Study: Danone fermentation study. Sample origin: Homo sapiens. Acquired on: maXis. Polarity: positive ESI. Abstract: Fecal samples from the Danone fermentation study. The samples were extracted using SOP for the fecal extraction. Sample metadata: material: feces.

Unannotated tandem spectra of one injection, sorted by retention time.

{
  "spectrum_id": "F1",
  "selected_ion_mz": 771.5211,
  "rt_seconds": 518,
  "data": {"97.0635": 5, "117.0853": 8, "162.9967": 5, "168.9818": 4, "184.8858": 7, "186.1273": 4, "200.9504": 5, "226.9493": 26, "244.1610": 5, "273.1827": 8, "294.9462": 4, "313.1956": 5, "331.2180": 5, "337.1132": 4, "342.2632": 4, "362.9365": 4, "363.9458": 4, "389.2481": 4, "395.3324": 4, "430.9127": 10, "447.2899": 5, "505.3328": 4, "534.4301": 4, "622.4133": 5, "622.4528": 4, "633.5289": 6, "639.4625": 5, "661.9552": 4, "730.4892": 4, "737.5045": 5, "748.5168": 10, "749.0168": 7, "768.5291": 4, "769.0334": 13, "769.5564": 5, "771.5170": 100}
}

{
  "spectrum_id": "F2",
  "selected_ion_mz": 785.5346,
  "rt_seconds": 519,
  "data": {"90.9747": 4, "117.0888": 4, "158.9646": 3, "175.1373": 3, "184.8898": 5, "226.9463": 5, "233.1705": 6, "273.1859": 6, "329.2397": 2, "338.1098": 3, "365.1365": 12, "389.2719": 3, "447.2758": 3, "503.3186": 4, "505.3245": 3, "514.8842": 3, "621.4327": 3, "631.9396": 3, "678.0071": 2, "680.4605": 5, "727.5068": 2, "763.5364": 3, "763.8182": 3, "763.8593": 4, "764.4962": 2, "775.5567": 3, "781.5382": 4, "782.5652": 4, "783.0485": 5, "783.5482": 7, "785.5336": 100}
}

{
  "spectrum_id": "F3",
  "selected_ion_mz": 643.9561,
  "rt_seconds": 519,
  "data": {"89.0541": 12, "158.1263": 14, "184.8871": 26, "209.1111": 12, "215.1689": 12, "226.9552": 17, "245.9510": 13, "264.1804": 16, "297.2021": 11, "310.8070": 12, "312.8340": 12, "336.9402": 17, "337.1010": 12, "362.8631": 12, "369.2216": 13, "371.2428": 12, "385.0699": 12, "409.2722": 13, "420.3184": 12, "477.3538": 14, "502.8323": 19, "516.3640": 11, "529.9150": 14, "574.5267": 15, "586.9805": 12, "617.4134": 15, "623.4315": 24, "623.9255": 17, "625.3968": 14, "640.4130": 100, "640.9110": 100, "641.3374": 13, "641.4223": 42, "641.9243": 20, "642.4333": 20}
}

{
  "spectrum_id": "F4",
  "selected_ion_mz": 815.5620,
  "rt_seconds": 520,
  "data": {"81.0315": 2, "117.0872": 2, "132.9838": 1, "158.9626": 2, "226.9503": 5, "239.1798": 1, "244.1641": 2, "252.8741": 2, "255.1597": 1, "271.1448": 1, "272.0168": 1, "273.1855": 1, "314.2023": 1, "346.0896": 1, "362.9254": 1, "389.2539": 1, "438.8657": 1, "515.3635": 1, "552.7678": 1, "614.7141": 1, "650.9319": 1, "683.7804": 1, "727.9904": 2, "786.5425": 3, "787.0441": 1, "796.1959": 1, "801.8431": 1, "805.0599": 1, "813.0866": 6, "813.5883": 8, "815.5616": 100}
}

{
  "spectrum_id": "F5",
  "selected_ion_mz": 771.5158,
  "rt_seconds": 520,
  "data": {"87.0446": 5, "139.1036": 2, "158.9624": 6, "200.1085": 2, "213.1285": 2, "215.1406": 3, "216.9215": 3, "226.9517": 9, "268.9632": 5, "353.7046": 3, "362.9243": 3, "408.2630": 3, "430.9039": 3, "431.9175": 3, "498.8963": 3, "541.1257": 2, "545.3555": 3, "591.3536": 2, "591.8709": 3, "661.4755": 2, "691.0079": 3, "719.5016": 3, "719.9994": 3, "733.4804": 2, "743.1537": 3, "745.5132": 4, "748.5109": 9, "749.5223": 2, "757.5338": 2, "767.4697": 2, "767.5020": 3, "767.5379": 2, "768.5645": 2, "769.0488": 7, "769.5333": 7, "771.5235": 100}
}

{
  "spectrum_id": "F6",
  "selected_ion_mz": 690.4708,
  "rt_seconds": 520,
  "data": {"87.0446": 3, "97.0622": 3, "101.0952": 5, "157.1219": 4, "158.9634": 4, "184.8896": 4, "192.1058": 3, "206.1096": 3, "215.1692": 3, "216.9174": 5, "226.9484": 3, "252.8730": 4, "258.1640": 3, "264.1887": 4, "286.9762": 3, "293.2043": 3, "302.8659": 4, "320.8582": 4, "337.1090": 4, "355.2328": 3, "380.2469": 3, "389.2528": 4, "420.8758": 4, "430.9181": 4, "540.3094": 4, "556.8552": 4, "561.5620": 3, "630.3964": 4, "679.9748": 6, "686.8127": 3, "687.4534": 4, "687.5540": 4, "687.9929": 4, "688.5483": 4, "688.9232": 3, "690.4709": 100}
}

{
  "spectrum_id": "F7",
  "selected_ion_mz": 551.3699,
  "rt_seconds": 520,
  "data": {"89.0642": 11, "117.0918": 6, "157.1154": 7, "185.8882": 9, "200.9445": 6, "216.9159": 6, "217.9830": 7, "218.9197": 13, "220.7548": 8, "223.0925": 12, "252.8539": 7, "296.2621": 7, "298.3476": 21, "299.3542": 8, "315.1665": 6, "331.1298": 9, "334.0407": 6, "385.9828": 6, "410.7249": 6, "419.0155": 6, "471.9314": 8, "481.2693": 12, "536.9971": 9, "544.4177": 6, "548.3461": 6, "551.3756": 100}
}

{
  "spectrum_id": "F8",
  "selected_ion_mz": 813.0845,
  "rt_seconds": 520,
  "data": {"117.0911": 42, "200.9502": 17, "215.1398": 21, "216.9248": 24, "331.2356": 22, "337.1043": 21, "340.2297": 13, "360.2493": 13, "389.2557": 21, "394.8834": 13, "429.2747": 13, "505.3398": 14, "624.8361": 14, "674.2256": 14, "692.8446": 16, "749.0292": 14, "777.5373": 27, "789.5090": 23, "795.5572": 13, "805.0802": 22, "809.1891": 16, "809.4702": 25, "809.5473": 40, "811.5413": 15, "813.0813": 100}
}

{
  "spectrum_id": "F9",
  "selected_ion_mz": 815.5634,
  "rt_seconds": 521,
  "data": {"101.0990": 1, "117.0900": 2, "175.1323": 1, "186.1152": 1, "226.9521": 2, "233.1758": 1, "234.1836": 1, "252.8759": 1, "267.1749": 1, "291.2143": 1, "362.9304": 1, "389.2489": 1, "447.2940": 1, "456.8302": 1, "700.0144": 1, "752.5031": 1, "785.5320": 1, "786.0165": 1, "804.5753": 1, "805.0590": 1, "808.2374": 1, "811.5687": 1, "813.0817": 7, "813.5903": 6, "813.9660": 1, "815.5623": 100}
}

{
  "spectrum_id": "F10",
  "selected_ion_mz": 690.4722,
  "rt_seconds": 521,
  "data": {"88.0512": 2, "90.9775": 2, "99.0811": 3, "141.0935": 3, "157.1205": 3, "159.0032": 2, "177.1193": 2, "206.1402": 4, "207.1196": 3, "216.9227": 4, "226.9512": 2, "266.8586": 2, "327.8194": 3, "337.9850": 3, "367.7327": 3, "420.8820": 3, "430.9950": 3, "488.8683": 3, "606.4680": 4, "619.4112": 3, "625.5037": 2, "628.3999": 3, "646.8515": 4, "669.9473": 3, "669.9977": 2, "679.9934": 3, "686.7859": 3, "687.1520": 3, "687.4486": 6, "687.4920": 3, "687.8018": 2, "688.0031": 5, "688.5219": 3, "690.4726": 100}
}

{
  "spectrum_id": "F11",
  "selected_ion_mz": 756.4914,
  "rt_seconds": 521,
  "data": {"87.0434": 8, "171.0954": 2, "175.1334": 2, "184.0740": 2, "184.8891": 7, "186.1248": 2, "197.1159": 3, "200.1229": 2, "204.1271": 2, "226.9506": 5, "337.1036": 15, "337.1449": 2, "338.0994": 2, "346.7881": 2, "352.8915": 3, "362.2762": 2, "422.1677": 2, "429.2930": 2, "485.3253": 2, "597.3615": 2, "613.4241": 2, "631.4092": 2, "647.4082": 2, "704.4676": 3, "724.1460": 2, "728.4703": 2, "733.4892": 5, "733.9920": 3, "734.4932": 2, "751.7875": 2, "752.2250": 3, "752.5356": 2, "753.5207": 2, "754.0145": 6, "754.5159": 12, "756.4941": 100}
}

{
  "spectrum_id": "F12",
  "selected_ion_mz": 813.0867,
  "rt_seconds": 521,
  "data": {"101.0967": 32, "117.0908": 53, "132.9866": 20, "158.9651": 35, "175.1301": 45, "186.1279": 28, "226.9537": 29, "244.1727": 24, "244.9496": 19, "322.7249": 18, "331.1969": 27, "339.1255": 21, "397.1833": 19, "430.9076": 20, "446.9105": 20, "467.8074": 19, "545.3740": 23, "563.3688": 31, "590.0679": 22, "679.4548": 40, "779.0240": 26, "791.5283": 25, "795.5523": 19, "796.2766": 19, "806.9533": 20, "808.5353": 33, "809.5579": 32, "810.0397": 20, "810.6092": 24, "811.1265": 26, "813.0829": 100}
}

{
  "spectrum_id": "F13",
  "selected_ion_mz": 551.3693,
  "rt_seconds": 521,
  "data": {"80.9490": 5, "117.0883": 6, "186.1233": 5, "190.9694": 3, "226.9505": 9, "252.8649": 4, "265.1221": 3, "284.8126": 5, "331.2115": 3, "337.1088": 4, "378.8088": 3, "383.2512": 4, "412.8562": 3, "417.0930": 4, "503.3204": 3, "530.3486": 3, "535.5421": 4, "546.4354": 5, "549.4088": 6, "551.3712": 100}
}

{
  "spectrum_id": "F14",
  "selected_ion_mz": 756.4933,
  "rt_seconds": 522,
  "data": {"87.0430": 3, "99.0817": 1, "119.0833": 2, "158.9696": 1, "176.0765": 1, "185.1515": 1, "226.0305": 1, "226.9399": 2, "257.1550": 1, "258.1637": 1, "337.1004": 6, "338.1101": 1, "346.7822": 1, "352.8055": 1, "357.1877": 1, "365.1349": 1, "420.7838": 1, "488.8893": 1, "518.3015": 1, "566.3434": 1, "566.8851": 1, "705.4719": 1, "733.4980": 2, "733.9954": 3, "734.4935": 1, "748.6548": 1, "751.9409": 1, "753.7446": 2, "754.0142": 14, "754.1868": 1, "754.5164": 9, "756.4947": 100}
}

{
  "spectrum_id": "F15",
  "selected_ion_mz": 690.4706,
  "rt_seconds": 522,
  "data": {"90.9765": 4, "99.0801": 2, "117.0914": 3, "157.1204": 6, "158.9637": 3, "184.8817": 2, "186.8901": 2, "200.1258": 2, "216.9252": 2, "218.9164": 4, "226.9515": 5, "270.8902": 2, "285.1346": 2, "322.2388": 4, "331.2649": 2, "352.8889": 2, "404.3216": 2, "404.9249": 2, "488.8712": 2, "522.8207": 2, "551.4817": 2, "568.3751": 2, "624.8716": 2, "667.1152": 2, "678.5187": 2, "686.9482": 2, "687.1311": 2, "687.4897": 2, "687.5479": 3, "687.9828": 4, "688.4112": 3, "688.4996": 6, "690.4737": 100}
}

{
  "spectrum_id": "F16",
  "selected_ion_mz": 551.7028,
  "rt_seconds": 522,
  "data": {"101.0730": 4, "162.9927": 4, "178.1240": 3, "241.1094": 4, "244.1706": 3, "255.1513": 4, "268.9175": 3, "298.3503": 8, "301.3195": 3, "308.9944": 3, "312.9814": 3, "366.9027": 3, "415.2834": 4, "438.2968": 3, "474.9004": 3, "482.9756": 4, "484.7315": 4, "502.8205": 4, "503.3196": 3, "546.8486": 3, "548.8413": 3, "551.7043": 100}
}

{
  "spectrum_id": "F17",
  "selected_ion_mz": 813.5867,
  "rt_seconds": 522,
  "data": {"117.0907": 35, "175.1313": 12, "226.9492": 13, "270.9763": 9, "310.2100": 9, "387.2311": 21, "389.2470": 12, "429.2772": 14, "447.2982": 13, "505.3272": 12, "563.3066": 12, "563.3760": 23, "583.3943": 9, "619.3931": 10, "742.9172": 9, "779.5304": 11, "793.5269": 12, "800.5458": 13, "805.5527": 12, "809.5099": 15, "811.5548": 12, "811.8489": 9, "813.5833": 100}
}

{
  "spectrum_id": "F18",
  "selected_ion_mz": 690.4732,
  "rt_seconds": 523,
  "data": {"99.0783": 2, "117.0926": 3, "148.9811": 2, "157.1194": 5, "197.1097": 2, "216.9220": 2, "226.9488": 4, "273.1733": 2, "293.1998": 2, "338.1209": 2, "352.8071": 2, "362.9421": 2, "406.6779": 2, "444.7278": 2, "447.3010": 2, "488.7781": 2, "495.8223": 2, "554.3928": 2, "556.7612": 2, "643.4455": 2, "670.4658": 2, "686.7985": 3, "687.4766": 2, "687.5253": 2, "687.9993": 6, "688.4978": 2, "690.4731": 100}
}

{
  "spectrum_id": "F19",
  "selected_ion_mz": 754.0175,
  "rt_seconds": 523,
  "data": {"81.0323": 19, "87.0441": 97, "127.1145": 12, "139.0741": 11, "183.0698": 11, "184.8885": 23, "226.9573": 18, "241.0983": 18, "242.8477": 12, "252.8670": 14, "255.1427": 13, "258.1620": 30, "313.2036": 11, "337.1029": 61, "338.1074": 43, "345.2283": 16, "359.1958": 12, "361.2621": 10, "365.1427": 20, "458.2746": 11, "488.7736": 14, "614.8496": 11, "618.3990": 15, "657.9514": 15, "675.9492": 17, "704.4785": 21, "720.5917": 10, "733.4290": 14, "733.4966": 62, "734.0040": 53, "734.4882": 13, "748.2680": 11, "750.5140": 12, "751.5319": 25, "752.0563": 17, "754.0203": 100}
}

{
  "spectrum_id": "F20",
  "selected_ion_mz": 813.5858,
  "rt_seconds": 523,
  "data": {"81.0319": 12, "99.0787": 13, "101.0960": 15, "117.0903": 62, "200.9484": 14, "215.1414": 14, "233.1733": 25, "244.1591": 13, "273.1832": 14, "309.1934": 19, "331.2266": 21, "346.7863": 17, "387.2386": 12, "389.2570": 12, "447.3161": 18, "505.3381": 19, "621.4237": 15, "677.4527": 15, "679.4567": 16, "737.5041": 21, "738.5002": 13, "793.5099": 20, "796.9244": 14, "803.5825": 15, "804.5648": 15, "809.5507": 13, "811.5024": 13, "813.5839": 100}
}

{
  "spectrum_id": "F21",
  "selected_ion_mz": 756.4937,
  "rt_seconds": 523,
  "data": {"81.0301": 1, "87.0448": 7, "145.0852": 1, "158.9682": 1, "184.0765": 1, "203.1239": 1, "216.9208": 1, "226.9500": 2, "229.1462": 2, "258.1667": 1, "261.1640": 1, "266.1725": 1, "284.8073": 1, "287.1854": 2, "316.2060": 1, "337.1031": 4, "338.1012": 1, "356.2401": 1, "357.1856": 1, "399.2296": 1, "475.2832": 1, "704.4681": 1, "705.4622": 1, "733.4937": 4, "733.9879": 3, "734.4954": 1, "752.5697": 1, "753.4971": 1, "753.5685": 1, "754.0199": 14, "754.5188": 10, "756.4937": 100}
}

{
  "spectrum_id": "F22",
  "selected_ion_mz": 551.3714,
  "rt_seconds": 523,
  "data": {"81.0304": 2, "99.0758": 2, "101.0670": 2, "107.9713": 3, "124.9963": 2, "157.1034": 3, "184.8874": 5, "186.1193": 2, "242.8884": 2, "244.1595": 2, "257.1345": 2, "280.2668": 2, "327.1789": 2, "352.8999": 2, "409.1369": 2, "437.4579": 2, "447.2766": 3, "458.2556": 2, "464.3443": 2, "478.8981": 2, "497.7630": 2, "529.4814": 2, "537.6371": 2, "546.1912": 2, "551.3723": 100}
}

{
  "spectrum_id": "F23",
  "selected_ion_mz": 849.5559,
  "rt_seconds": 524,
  "data": {"175.1278": 4, "184.8867": 21, "226.9489": 26, "388.8586": 4, "423.1653": 5, "446.9182": 6, "447.2996": 4, "787.6168": 4, "805.5436": 5, "807.9918": 17, "814.5424": 10, "815.0425": 13, "815.5632": 100, "816.0640": 74, "816.5643": 33, "817.0683": 19, "822.3831": 5, "823.2422": 4, "833.4638": 5, "836.5849": 5, "845.5646": 7, "846.5731": 6, "846.8937": 6, "847.4026": 5}
}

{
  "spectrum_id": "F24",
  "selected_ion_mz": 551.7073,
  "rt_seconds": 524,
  "data": {"99.0814": 2, "117.0878": 2, "186.1208": 2, "216.9249": 2, "244.1732": 2, "273.1905": 2, "298.3224": 1, "298.3433": 1, "302.2097": 2, "306.2061": 1, "387.8312": 1, "429.2860": 1, "438.2925": 1, "466.7769": 1, "516.7990": 1, "551.7070": 100}
}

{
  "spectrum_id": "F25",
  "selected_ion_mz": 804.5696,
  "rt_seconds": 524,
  "data": {"99.0828": 29, "101.0956": 18, "115.0767": 19, "117.0907": 100, "157.1037": 27, "157.1223": 22, "158.9611": 16, "175.1318": 49, "186.1236": 40, "215.1463": 31, "226.9520": 44, "233.1722": 22, "235.1626": 19, "244.1642": 46, "264.1803": 19, "272.1829": 19, "273.1895": 47, "274.1923": 17, "291.2237": 33, "302.2043": 62, "331.2094": 16, "389.2546": 38, "445.2701": 25, "447.3116": 35, "448.2885": 15, "505.3309": 49, "563.3788": 26, "621.4196": 36, "622.4218": 16, "677.4442": 17, "679.4601": 19, "737.5078": 17, "772.0047": 25, "795.5457": 27, "796.5590": 15, "801.5641": 17}
}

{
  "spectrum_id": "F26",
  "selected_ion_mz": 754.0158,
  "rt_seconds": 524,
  "data": {"81.0329": 9, "87.0453": 41, "90.9770": 12, "184.0720": 8, "184.8868": 8, "197.1140": 10, "200.1338": 7, "203.1224": 12, "226.9507": 15, "293.6985": 8, "313.2012": 10, "337.1049": 52, "338.1147": 10, "340.2296": 8, "359.2059": 8, "361.2698": 10, "370.2348": 8, "392.2920": 8, "397.0657": 8, "420.8682": 8, "437.1861": 12, "473.2760": 7, "474.2817": 8, "516.3133": 9, "676.4525": 11, "681.4706": 8, "689.4625": 8, "704.4716": 13, "733.4825": 50, "733.9854": 28, "734.4982": 20, "734.6096": 8, "751.5194": 9, "752.0430": 11, "752.4976": 13, "754.0177": 100}
}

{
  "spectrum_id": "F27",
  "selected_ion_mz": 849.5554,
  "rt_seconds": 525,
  "data": {"174.9475": 4, "226.9490": 15, "306.9438": 4, "320.8734": 5, "525.3403": 4, "675.9499": 6, "683.7952": 5, "746.9466": 6, "797.2953": 4, "807.0235": 4, "807.9262": 5, "807.9966": 9, "814.5790": 6, "815.0578": 18, "815.5634": 100, "816.0648": 84, "816.1500": 4, "816.5613": 39, "817.0114": 4, "817.0626": 15, "817.5721": 10, "846.0665": 10, "846.5913": 6}
}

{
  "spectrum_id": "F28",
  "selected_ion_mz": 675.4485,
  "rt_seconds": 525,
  "data": {"100.0852": 6, "115.0732": 9, "133.0875": 5, "135.0011": 5, "157.1276": 7, "158.9624": 9, "184.8886": 11, "185.8872": 6, "200.9618": 9, "222.1541": 5, "226.9488": 17, "261.1547": 5, "284.8175": 8, "320.8666": 8, "336.9249": 13, "337.1036": 37, "344.2288": 5, "365.1375": 36, "371.2538": 6, "390.7575": 6, "400.8681": 5, "404.9090": 7, "413.2617": 5, "473.8327": 5, "563.3833": 6, "596.4071": 5, "608.8503": 6, "616.6911": 6, "628.7701": 6, "640.4114": 15, "659.4246": 9, "672.4370": 8, "672.5481": 7, "672.9684": 16, "673.4799": 10, "675.4478": 100}
}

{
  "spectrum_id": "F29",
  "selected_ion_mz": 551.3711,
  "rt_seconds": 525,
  "data": {"81.0333": 1, "99.0716": 1, "128.9551": 1, "136.0802": 2, "216.9177": 3, "252.1992": 1, "298.3475": 4, "313.2015": 1, "315.1945": 1, "369.7942": 1, "408.4727": 1, "410.2582": 2, "429.8150": 1, "478.6507": 1, "505.3318": 2, "532.5870": 2, "549.4124": 2, "551.3733": 100}
}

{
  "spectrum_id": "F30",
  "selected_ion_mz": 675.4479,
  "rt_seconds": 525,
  "data": {"117.0922": 4, "184.8888": 5, "210.1228": 3, "226.9497": 5, "243.9439": 4, "295.1867": 3, "302.8224": 4, "319.1935": 3, "335.8299": 3, "337.1037": 15, "337.4000": 3, "365.1350": 19, "383.2575": 3, "391.1493": 3, "402.7090": 3, "411.2862": 3, "437.7683": 4, "448.6708": 3, "457.2749": 3, "471.3593": 3, "472.9172": 3, "474.9190": 3, "494.8590": 4, "495.3415": 4, "527.3566": 3, "537.5137": 4, "630.0707": 3, "631.4123": 5, "640.4001": 4, "652.4385": 3, "655.4312": 3, "662.4664": 3, "672.9485": 5, "673.0220": 3, "673.4731": 6, "675.4489": 100}
}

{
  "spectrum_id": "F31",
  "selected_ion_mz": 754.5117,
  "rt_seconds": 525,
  "data": {"87.0434": 72, "117.0921": 21, "200.1243": 14, "203.1303": 28, "216.9189": 16, "226.9521": 53, "242.9394": 15, "247.8286": 20, "310.9942": 14, "313.7339": 14, "337.1068": 36, "357.1906": 19, "361.2731": 23, "371.2515": 14, "379.9171": 15, "417.2365": 19, "641.9468": 14, "670.5519": 15, "675.9472": 14, "683.3222": 15, "684.5539": 17, "704.4604": 28, "704.9184": 14, "733.4873": 87, "733.9911": 50, "734.4820": 32, "739.9632": 14, "750.8661": 16, "751.5279": 42, "751.5959": 28, "752.5582": 36, "754.5194": 100}
}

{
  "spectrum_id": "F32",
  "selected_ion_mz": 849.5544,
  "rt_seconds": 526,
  "data": {"226.9480": 8, "245.9368": 5, "286.0350": 4, "807.9951": 11, "814.5535": 20, "815.0596": 13, "815.3214": 4, "815.4597": 5, "815.5641": 100, "816.0622": 86, "816.5637": 61, "817.0768": 22, "817.5815": 7, "845.5623": 5, "846.5870": 4}
}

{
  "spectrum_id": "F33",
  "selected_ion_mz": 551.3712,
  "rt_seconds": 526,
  "data": {"184.8879": 3, "215.1445": 2, "216.9208": 2, "226.9359": 2, "282.2985": 3, "298.3483": 3, "351.2169": 2, "368.8060": 2, "447.2939": 3, "511.3041": 2, "531.7171": 2, "532.1142": 2, "535.7485": 2, "551.3708": 100}
}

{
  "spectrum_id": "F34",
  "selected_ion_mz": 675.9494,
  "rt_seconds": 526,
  "data": {"80.9505": 2, "99.0797": 7, "157.1216": 3, "177.1251": 3, "182.8964": 2, "184.8866": 5, "200.9476": 4, "226.9429": 3, "231.1225": 2, "253.1335": 3, "264.9320": 2, "293.2037": 2, "305.2449": 2, "320.8698": 4, "325.2205": 2, "330.8552": 2, "337.1028": 12, "344.7962": 4, "362.9487": 3, "365.1320": 16, "417.2407": 2, "470.2487": 2, "546.3749": 3, "587.3907": 4, "589.6372": 3, "623.4377": 3, "625.8878": 3, "652.3352": 2, "652.4526": 11, "653.4509": 3, "662.6577": 3, "672.9840": 3, "673.3254": 2, "673.4595": 4, "673.5173": 2, "675.9554": 100}
}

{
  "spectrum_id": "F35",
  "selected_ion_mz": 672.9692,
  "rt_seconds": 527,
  "data": {"117.0867": 12, "157.0930": 9, "157.1211": 16, "163.0012": 12, "173.0174": 9, "198.1230": 14, "200.9536": 11, "201.9512": 11, "226.9536": 9, "228.0179": 10, "229.1435": 10, "268.9563": 15, "322.2169": 12, "365.1327": 14, "390.8696": 10, "411.3518": 9, "472.8971": 11, "484.3392": 10, "614.7554": 9, "623.4224": 9, "631.4071": 12, "646.4421": 11, "652.4542": 34, "669.4354": 47, "669.5043": 9, "669.8069": 11, "669.9418": 100, "670.3795": 15, "670.4478": 30, "670.4918": 14, "670.8682": 9, "670.9193": 11, "670.9773": 21, "671.4473": 14}
}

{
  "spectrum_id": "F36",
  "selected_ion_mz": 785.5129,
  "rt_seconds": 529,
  "data": {"87.0430": 5, "158.9665": 5, "159.1331": 2, "185.8954": 2, "200.9314": 2, "216.9209": 3, "226.9527": 10, "258.1578": 2, "296.6949": 2, "365.1335": 5, "514.7820": 2, "542.9678": 2, "573.3588": 2, "601.3879": 2, "601.5519": 2, "653.3814": 3, "659.9871": 2, "687.1541": 2, "733.4786": 4, "734.4871": 4, "741.0110": 2, "762.5086": 8, "763.0037": 2, "763.5057": 6, "764.0110": 2, "764.1880": 4, "764.5218": 2, "764.8827": 3, "781.4899": 2, "781.5188": 2, "782.5312": 2, "782.7877": 2, "782.8552": 3, "783.0491": 5, "783.5415": 22, "785.5162": 100}
}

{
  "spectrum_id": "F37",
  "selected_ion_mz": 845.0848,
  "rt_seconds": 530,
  "data": {"90.9767": 3, "118.0954": 3, "184.8883": 3, "200.9532": 3, "213.1146": 3, "226.9504": 6, "309.6982": 3, "335.6879": 3, "365.1400": 6, "370.9426": 3, "502.4104": 3, "682.5854": 3, "737.5265": 3, "741.4910": 3, "778.5353": 4, "808.0042": 4, "814.5422": 3, "815.4970": 4, "815.5734": 9, "816.0244": 5, "816.0657": 9, "816.6117": 3, "821.5506": 3, "822.2267": 4, "822.4363": 3, "840.8940": 4, "841.2346": 7, "841.5675": 9, "841.6129": 7, "841.9075": 6, "842.1177": 6, "842.2651": 3, "842.5957": 9, "843.1257": 4, "843.5557": 16, "845.0811": 100}
}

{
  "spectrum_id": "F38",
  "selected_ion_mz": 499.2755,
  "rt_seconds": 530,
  "data": {"88.0634": 6, "90.9755": 29, "158.9623": 39, "165.9255": 14, "182.8913": 6, "184.8892": 28, "190.0561": 6, "226.8757": 5, "226.9491": 100, "227.9554": 15, "227.9889": 11, "252.8700": 7, "257.0871": 5, "269.8660": 6, "270.8856": 6, "310.8380": 6, "320.8587": 13, "321.8508": 5, "324.1334": 7, "330.2430": 6, "362.9295": 24, "363.9273": 5, "372.0739": 7, "388.8489": 19, "389.8545": 9, "405.7323": 7, "410.3972": 7, "431.9148": 6, "454.9464": 6, "456.8414": 15, "457.3447": 5, "467.2843": 7, "476.2235": 6, "497.1136": 6, "497.3726": 8, "499.2731": 66}
}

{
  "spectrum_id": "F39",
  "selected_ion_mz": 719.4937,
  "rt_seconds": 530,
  "data": {"90.9800": 5, "99.0825": 5, "148.0326": 6, "184.8856": 6, "197.0530": 4, "226.9491": 15, "229.1395": 6, "242.9137": 5, "244.8352": 5, "252.8804": 6, "284.8159": 8, "318.7951": 5, "321.8811": 7, "326.8981": 6, "347.8989": 5, "378.8189": 6, "421.2697": 5, "426.7312": 4, "430.9129": 5, "447.9088": 8, "448.7987": 5, "577.5050": 6, "582.7759": 10, "597.6558": 6, "620.2969": 4, "646.3677": 7, "676.4695": 4, "699.7987": 7, "714.3308": 5, "715.5879": 5, "717.5012": 11, "717.5328": 13, "717.5873": 4, "717.9153": 5, "717.9821": 5, "719.4946": 100}
}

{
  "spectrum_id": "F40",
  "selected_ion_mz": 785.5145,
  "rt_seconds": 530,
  "data": {"87.0442": 4, "90.9760": 2, "115.0746": 1, "158.9635": 1, "184.8896": 1, "226.9504": 2, "233.1679": 1, "258.1692": 1, "329.2003": 1, "337.1013": 2, "365.1391": 1, "487.3562": 1, "532.8994": 1, "650.7631": 1, "670.4164": 1, "698.4755": 1, "699.4672": 1, "733.5280": 1, "739.5132": 2, "762.5182": 6, "763.0159": 4, "763.5067": 2, "763.8360": 2, "764.1687": 1, "767.8602": 1, "781.6526": 1, "782.5562": 1, "782.9263": 1, "783.0359": 11, "783.1810": 1, "783.4450": 1, "783.5391": 7, "783.6000": 3, "783.8582": 1, "785.5167": 100}
}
